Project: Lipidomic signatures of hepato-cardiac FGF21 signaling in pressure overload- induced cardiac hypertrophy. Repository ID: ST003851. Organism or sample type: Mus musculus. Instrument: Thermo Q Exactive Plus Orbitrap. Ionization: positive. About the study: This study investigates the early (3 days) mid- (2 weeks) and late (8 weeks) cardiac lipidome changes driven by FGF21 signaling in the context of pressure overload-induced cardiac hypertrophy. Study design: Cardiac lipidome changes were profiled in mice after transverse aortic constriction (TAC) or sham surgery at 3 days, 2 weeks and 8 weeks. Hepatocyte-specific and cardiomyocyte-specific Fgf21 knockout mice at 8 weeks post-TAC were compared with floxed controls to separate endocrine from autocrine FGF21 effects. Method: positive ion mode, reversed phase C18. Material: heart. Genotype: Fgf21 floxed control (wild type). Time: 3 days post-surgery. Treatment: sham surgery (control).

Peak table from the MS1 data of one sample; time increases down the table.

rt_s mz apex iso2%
512 575.4194 4.6e5 -
512 696.5784 4.3e5 -
512 789.7657 3.8e5 -
512 830.5731 3.5e5 -
512 746.5681 2.5e5 -
512 195.6602 2.3e5 -
512 195.5443 2.3e5 -
512 816.5894 2.1e5 -
512 161.1070 1.7e5 -
512 1459.0885 1.4e5 -
512 859.5892 1.3e5 -
514 1484.1022 1.4e6 53
514 780.5528 1.3e6 -
514 808.5845 7.6e5 -
514 195.5468 5.2e5 -
514 574.9176 3.9e5 -
514 1478.1481 2.2e5 -
514 878.6365 1.7e5 -
514 178.1223 1.4e5 -
514 156.1380 1.1e5 -
515 767.5766 2.3e5 -
515 195.1223 1.8e5 -
515 778.6062 1.6e5 -
515 484.3836 1.4e5 -
515 399.2498 1.4e5 -
515 526.4308 1.3e5 -
515 778.5375 1.2e5 -
515 185.9831 7.8e4 -
517 771.6075 1.6e6 -
517 772.5243 3.7e5 -
517 1173.8476 1.5e5 -
517 1490.1099 1.5e5 -
517 362.3683 1.3e5 -
517 838.5536 1.3e5 -
517 183.1013 1.0e5 -
517 1223.8638 9.8e4 -
518 806.6059 1.9e6 14
518 792.6202 5.0e5 -
518 337.2728 2.5e5 -
518 873.5585 1.7e5 -
